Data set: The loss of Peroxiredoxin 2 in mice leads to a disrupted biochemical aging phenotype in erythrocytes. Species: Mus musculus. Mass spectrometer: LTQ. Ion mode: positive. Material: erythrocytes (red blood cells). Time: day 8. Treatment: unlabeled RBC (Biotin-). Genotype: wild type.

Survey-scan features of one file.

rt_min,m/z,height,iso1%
5.50,303.2,5.7e4,-
5.50,320.1,5.4e4,-
5.50,560.4,5.0e4,-
5.50,204.2,3.6e4,-
5.50,388.2,1.7e4,-
5.50,709.5,1.6e4,-
5.50,334.1,1.4e4,-
5.51,516.3,6.3e4,46
5.51,607.4,3.8e4,36
5.51,604.5,3.5e4,-
5.51,692.4,2.6e4,53
5.51,781.7,2.1e4,-
5.51,133.1,2.0e4,-
5.51,763.7,1.9e4,-
5.51,374.2,1.5e4,-
5.51,606.4,1.5e4,-
5.51,892.3,1.3e4,-
5.52,477.4,7.0e4,-
5.52,476.3,6.6e4,-
5.52,404.2,2.9e4,-
5.52,609.6,1.8e4,-
5.52,290.2,1.7e4,-
5.52,254.2,1.4e4,-
5.52,701.7,1.1e4,-
5.52,249.3,9.2e3,-
5.52,453.5,6.8e4,-
5.52,866.5,3.6e4,-
5.52,209.2,2.9e4,-
5.53,438.2,2.5e4,-
5.53,493.4,1.7e4,-
5.53,348.3,1.4e4,-
5.53,242.2,1.4e4,-
5.53,235.2,1.3e4,-
5.53,913.8,1.1e4,-
5.54,313.2,3.5e4,-
5.54,580.3,2.0e4,-
5.54,612.3,1.8e4,63
5.54,898.8,1.8e4,-
5.54,600.4,1.8e4,-
5.54,361.4,6.7e4,-
5.54,796.7,6.0e4,67
5.54,846.5,5.3e4,53
5.54,798.5,5.1e4,-
5.54,744.5,4.8e4,57
5.54,512.3,4.1e4,52
5.54,489.4,3.9e4,-
5.54,754.4,3.9e4,-
5.54,824.5,3.8e4,76
5.54,808.1,3.5e4,-
5.54,721.5,3.4e4,-
5.54,755.7,3.4e4,-
5.54,820.6,3.3e4,72
5.54,488.3,3.1e4,-
5.54,747.5,3.0e4,-
5.54,572.3,2.9e4,44
5.54,861.9,2.9e4,-
5.54,826.7,2.8e4,-
5.54,760.3,2.5e4,-
5.54,738.5,2.2e4,72
5.54,602.5,2.2e4,-
5.54,773.2,2.1e4,-
5.54,306.3,2.1e4,-
5.54,305.3,2.1e4,-
5.54,538.0,1.9e4,-
5.54,716.5,1.5e4,-
5.54,568.6,1.3e4,-
5.54,956.4,1.3e4,-
5.54,653.7,1.2e4,-
5.54,191.2,1.2e4,-
5.55,473.4,6.5e4,-
5.55,818.5,6.2e4,-
5.55,378.4,6.2e4,-
5.55,243.3,5.8e4,-
5.55,872.6,3.9e4,-
5.55,822.6,3.9e4,-
5.55,848.6,3.7e4,65
5.55,379.4,3.7e4,-
5.55,471.5,3.5e4,-
5.55,823.6,3.5e4,-
5.55,861.4,3.4e4,-
5.55,534.4,3.4e4,-
5.55,690.4,3.2e4,-
5.55,903.3,2.9e4,-
5.55,887.3,2.4e4,-
5.55,673.7,2.4e4,-
5.55,991.0,2.3e4,-
5.55,598.2,2.3e4,-
5.55,905.6,2.2e4,74
5.55,876.8,2.1e4,-
5.55,749.7,2.1e4,-
5.55,577.6,1.9e4,-
5.55,894.5,1.9e4,-
5.55,788.5,1.6e4,-
5.55,574.4,1.3e4,-
5.55,630.4,9.3e3,-
5.56,424.3,6.3e4,-
5.56,878.4,5.4e4,82
5.56,858.5,4.9e4,66
5.56,335.3,4.2e4,-
5.56,366.2,3.5e4,-
